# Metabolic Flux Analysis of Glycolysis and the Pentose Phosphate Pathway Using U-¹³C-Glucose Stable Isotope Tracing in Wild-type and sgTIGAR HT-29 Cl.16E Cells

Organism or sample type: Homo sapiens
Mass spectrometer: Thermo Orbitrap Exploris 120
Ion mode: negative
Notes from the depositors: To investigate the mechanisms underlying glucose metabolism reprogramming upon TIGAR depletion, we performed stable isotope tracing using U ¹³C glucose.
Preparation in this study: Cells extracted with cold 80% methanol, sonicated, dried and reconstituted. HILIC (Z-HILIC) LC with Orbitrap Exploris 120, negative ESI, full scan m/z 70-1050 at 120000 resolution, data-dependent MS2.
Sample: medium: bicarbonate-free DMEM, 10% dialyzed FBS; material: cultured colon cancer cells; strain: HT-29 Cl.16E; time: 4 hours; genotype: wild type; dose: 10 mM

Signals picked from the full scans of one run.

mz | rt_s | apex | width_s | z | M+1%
251.1653 | 29 | 2.7e5 | 2 | - | -
534.3201 | 29 | 2.4e5 | 6 | - | -
761.5818 | 29 | 9.1e5 | 5 | 1 | 52
183.1390 | 29 | 6.4e5 | 3 | 1 | 12
759.5658 | 29 | 6.2e5 | 6 | 1 | 51
733.5503 | 29 | 4.0e5 | 5 | 1 | 47
606.3414 | 29 | 3.2e5 | 5 | - | -
227.1653 | 29 | 3.1e5 | 4 | - | -
295.1340 | 29 | 2.6e5 | 3 | - | -
221.1547 | 29 | 1.0e6 | 2 | 1 | 16
582.3418 | 29 | 8.4e5 | 5 | 1 | 37
135.0452 | 29 | 5.8e5 | 1 | - | -
309.1704 | 29 | 3.6e5 | 4 | 1 | 22
378.1534 | 29 | 2.7e5 | 2 | - | -
211.0563 | 29 | 2.6e5 | 1 | - | -
469.3647 | 29 | 2.3e5 | 4 | - | -
220.1468 | 29 | 1.9e5 | 2 | - | -
236.1054 | 30 | 1.8e6 | 2 | 1 | 15
169.1234 | 30 | 5.6e5 | 2 | - | -
258.0078 | 30 | 3.0e5 | 2 | - | -
375.1788 | 30 | 2.1e5 | 2 | - | -
580.3257 | 30 | 1.9e6 | 5 | 1 | 29
283.1915 | 30 | 2.0e5 | 4 | - | -
325.2021 | 30 | 1.9e5 | 3 | - | -
239.1264 | 30 | 1.1e6 | 2 | 1 | 13
243.1966 | 30 | 1.9e5 | 5 | - | -
554.3092 | 30 | 4.5e5 | 5 | 1 | 33
555.2823 | 31 | 3.2e5 | 4 | - | -
281.1759 | 31 | 2.0e5 | 2 | - | -
414.2133 | 31 | 5.9e5 | 3 | 1 | 25
213.1496 | 31 | 5.8e5 | 4 | - | -
315.2541 | 31 | 2.7e5 | 5 | 1 | 23
237.1860 | 31 | 2.4e5 | 2 | - | -
613.2508 | 31 | 2.0e5 | 4 | - | -
172.0404 | 31 | 3.0e5 | 1 | - | -
588.2920 | 31 | 2.1e5 | 3 | - | -
554.2893 | 32 | 1.7e6 | 4 | 1 | 29
269.1395 | 32 | 1.1e6 | 3 | 1 | 16
244.1377 | 32 | 3.2e5 | 2 | - | -
530.2788 | 32 | 2.1e5 | 4 | - | -
558.3028 | 32 | 2.0e5 | 5 | - | -
203.0020 | 32 | 3.4e5 | 1 | - | -
225.1496 | 32 | 3.1e5 | 4 | - | -
72.9931 | 32 | 2.6e5 | 3 | - | -
191.1077 | 32 | 2.2e5 | 2 | - | -
610.2763 | 32 | 2.2e5 | 4 | 1 | 35
557.2997 | 32 | 2.1e5 | 4 | - | -
285.2071 | 32 | 2.0e5 | 3 | - | -
608.2606 | 32 | 1.9e5 | 3 | - | -
289.1657 | 32 | 7.2e5 | 2 | - | -
134.8947 | 32 | 7.2e5 | 4 | - | -
153.8686 | 32 | 2.8e5 | 3 | - | -
226.0179 | 32 | 2.5e5 | 1 | - | -
810.5298 | 32 | 2.2e5 | 4 | - | -
273.1343 | 32 | 2.2e5 | 3 | - | -
225.1107 | 32 | 2.1e5 | 2 | - | -
270.2075 | 32 | 5.2e5 | 1 | - | -
881.5187 | 32 | 4.3e5 | 3 | 1 | 58
129.0557 | 32 | 3.3e5 | 2 | - | -
784.5140 | 32 | 3.3e5 | 3 | 1 | 57
909.5500 | 32 | 3.1e5 | 3 | 1 | 74
155.8656 | 32 | 2.0e5 | 2 | - | -
585.3522 | 32 | 1.9e5 | 3 | - | -
782.4980 | 32 | 1.8e5 | 2 | - | -
732.4822 | 33 | 9.2e5 | 2 | 1 | 52
504.2733 | 33 | 8.5e5 | 3 | 1 | 27
530.2894 | 33 | 7.7e5 | 4 | 1 | 29
885.5503 | 33 | 7.2e5 | 3 | 1 | 61
492.3460 | 33 | 6.6e5 | 3 | 1 | 28
297.1344 | 33 | 6.0e5 | 1 | - | -
863.5657 | 33 | 5.5e5 | 2 | 1 | 56
509.2883 | 33 | 4.3e5 | 2 | 1 | 26
857.5187 | 33 | 4.2e5 | 2 | 1 | 58
201.1132 | 33 | 3.1e5 | 1 | - | -
136.8917 | 33 | 2.5e5 | 4 | - | -
911.5659 | 33 | 2.5e5 | 3 | 1 | 52
583.3355 | 33 | 2.5e5 | 2 | - | -
201.1496 | 33 | 2.3e5 | 2 | - | -
855.5027 | 33 | 2.3e5 | 2 | - | -
492.2732 | 33 | 2.0e5 | 3 | - | -
125.0972 | 33 | 2.0e5 | 1 | - | -
259.1115 | 33 | 2.0e5 | 3 | - | -
835.5344 | 33 | 1.9e6 | 2 | 1 | 54
760.5138 | 33 | 1.8e6 | 2 | 1 | 47
758.4978 | 33 | 1.8e6 | 2 | 1 | 45
807.5032 | 33 | 1.3e6 | 2 | 1 | 43
833.5186 | 33 | 1.0e6 | 2 | 1 | 52
602.3465 | 33 | 1.0e6 | 2 | 1 | 32
626.3464 | 33 | 9.0e5 | 2 | 1 | 39
506.3251 | 33 | 8.5e5 | 2 | 1 | 22
861.5502 | 33 | 7.7e5 | 2 | 1 | 59
568.3622 | 33 | 7.3e5 | 2 | 1 | 28
578.3464 | 33 | 7.0e5 | 2 | 1 | 27
883.5344 | 33 | 6.7e5 | 3 | 1 | 46
628.3624 | 33 | 6.7e5 | 3 | 1 | 35
566.3827 | 33 | 5.7e5 | 2 | 1 | 37
604.3623 | 33 | 5.1e5 | 2 | 1 | 32
198.0772 | 33 | 4.8e5 | 1 | - | -
538.3515 | 33 | 4.7e5 | 3 | 1 | 31
568.3987 | 33 | 4.5e5 | 2 | 1 | 28
563.3466 | 33 | 4.4e5 | 2 | 1 | 38
249.0322 | 33 | 4.0e5 | 1 | - | -
859.5348 | 33 | 3.7e5 | 2 | 1 | 57
557.3202 | 33 | 3.7e5 | 2 | - | -
600.3307 | 33 | 3.7e5 | 2 | - | -
335.1477 | 33 | 3.6e5 | 2 | - | -
502.2576 | 33 | 3.4e5 | 2 | - | -
256.1918 | 33 | 3.1e5 | 1 | - | -
662.3653 | 33 | 3.0e5 | 2 | 1 | 46
215.1653 | 33 | 2.8e5 | 2 | - | -
565.3621 | 33 | 2.7e5 | 2 | - | -
241.1445 | 33 | 2.6e5 | 9 | - | -
608.3929 | 33 | 2.3e5 | 3 | - | -
779.4716 | 33 | 2.2e5 | 1 | 1 | 79
341.1969 | 33 | 2.2e5 | 2 | - | -
810.5098 | 33 | 2.2e5 | 1 | - | -
664.3814 | 33 | 2.0e5 | 2 | - | -
155.1078 | 33 | 1.9e5 | 1 | - | -
746.4963 | 33 | 1.9e5 | 2 | - | -
531.2819 | 33 | 1.8e5 | 4 | - | -
303.0641 | 33 | 1.8e6 | 1 | 1 | 16
526.2943 | 33 | 1.6e6 | 2 | 1 | 23
464.3147 | 33 | 1.5e6 | 2 | 1 | 25
540.3672 | 33 | 9.5e5 | 2 | 1 | 31
185.1183 | 33 | 8.2e5 | 1 | - | -
199.1340 | 33 | 7.9e5 | 2 | 1 | 15
537.3312 | 33 | 7.4e5 | 2 | 1 | 29
187.1340 | 33 | 7.1e5 | 1 | - | -
163.0612 | 33 | 6.9e5 | 1 | - | -
462.2991 | 33 | 6.9e5 | 1 | 1 | 23
345.2282 | 33 | 6.6e5 | 1 | 1 | 24
277.0176 | 33 | 6.5e5 | 1 | - | -
502.2942 | 33 | 6.4e5 | 2 | 1 | 27
365.1176 | 33 | 6.0e5 | 1 | - | -
713.3968 | 33 | 5.7e5 | 2 | - | -
557.3562 | 33 | 5.5e5 | 2 | 1 | 24
566.3463 | 33 | 5.4e5 | 1 | - | -
401.0878 | 33 | 5.0e5 | 1 | - | -
508.3409 | 33 | 4.4e5 | 2 | 1 | 25
636.3495 | 33 | 4.3e5 | 2 | 1 | 26
287.1401 | 33 | 4.1e5 | 1 | - | -
450.2990 | 33 | 4.0e5 | 2 | - | -
527.2866 | 33 | 3.6e5 | 2 | - | -
339.0407 | 33 | 3.5e5 | 2 | - | -
535.3151 | 33 | 3.2e5 | 1 | - | -
327.2178 | 33 | 3.2e5 | 2 | - | -
406.2082 | 33 | 3.0e5 | 2 | - | -
197.1183 | 33 | 3.0e5 | 1 | - | -
653.3758 | 33 | 2.7e5 | 1 | - | -
239.1289 | 33 | 2.5e5 | 2 | - | -
341.0377 | 33 | 2.4e5 | 1 | - | -
435.2516 | 33 | 2.3e5 | 3 | - | -
805.4866 | 33 | 2.2e5 | 2 | 1 | 58
529.3035 | 33 | 2.2e5 | 1 | 1 | 43
678.3997 | 33 | 2.2e5 | 1 | - | -
466.3304 | 33 | 2.1e5 | 2 | - | -
287.2228 | 33 | 2.1e5 | 1 | - | -
404.1926 | 33 | 2.1e5 | 1 | - | -
257.1759 | 33 | 2.0e5 | 1 | - | -
469.2040 | 33 | 1.9e5 | 2 | - | -
141.0170 | 33 | 1.8e6 | 4 | - | -
329.1905 | 33 | 1.7e6 | 1 | 1 | 16
450.2627 | 33 | 1.5e6 | 2 | 1 | 25
514.3246 | 33 | 1.2e6 | 1 | 1 | 26
526.3146 | 33 | 1.1e6 | 2 | 1 | 27
387.2120 | 33 | 1.1e6 | 1 | - | -
134.0472 | 33 | 1.0e6 | 1 | 1 | 15
452.2783 | 33 | 8.0e5 | 2 | 1 | 26
285.1262 | 33 | 7.9e5 | 1 | - | -
699.4171 | 33 | 7.6e5 | 2 | 1 | 48
343.2125 | 33 | 6.4e5 | 2 | 1 | 19
408.2239 | 33 | 6.2e5 | 1 | - | -
221.0819 | 33 | 6.0e5 | 2 | - | -
193.0903 | 33 | 5.7e5 | 1 | - | -
476.2783 | 33 | 5.7e5 | 2 | - | -
177.0921 | 33 | 5.7e5 | 1 | - | -
444.1875 | 33 | 4.7e5 | 1 | - | -
296.0823 | 33 | 4.6e5 | 1 | - | -
450.2069 | 33 | 4.2e5 | 1 | - | -
639.3961 | 33 | 3.9e5 | 2 | - | -
540.3306 | 33 | 3.9e5 | 2 | - | -
225.1609 | 33 | 3.8e5 | 1 | - | -
173.1183 | 33 | 3.5e5 | 1 | - | -
129.0921 | 33 | 2.4e5 | 2 | - | -
503.2878 | 33 | 2.4e5 | 1 | - | -
301.2021 | 33 | 2.4e5 | 2 | - | -
227.1289 | 33 | 2.3e5 | 1 | - | -
301.0992 | 33 | 2.1e5 | 1 | - | -
725.3883 | 33 | 2.0e5 | 1 | - | -
123.9021 | 33 | 1.9e5 | 2 | - | -
285.1819 | 33 | 1.9e5 | 1 | - | -
331.2491 | 33 | 1.8e5 | 1 | - | -
498.2893 | 34 | 1.3e6 | 2 | 1 | 31
270.1170 | 34 | 4.9e5 | 1 | - | -
777.4495 | 34 | 4.2e5 | 3 | 1 | 48
751.4340 | 34 | 3.9e5 | 3 | 1 | 40
711.3815 | 34 | 2.5e5 | 2 | - | -
702.3919 | 34 | 2.2e5 | 2 | - | -
433.0166 | 34 | 2.1e5 | 1 | - | -
415.0945 | 34 | 9.4e5 | 2 | 1 | 21
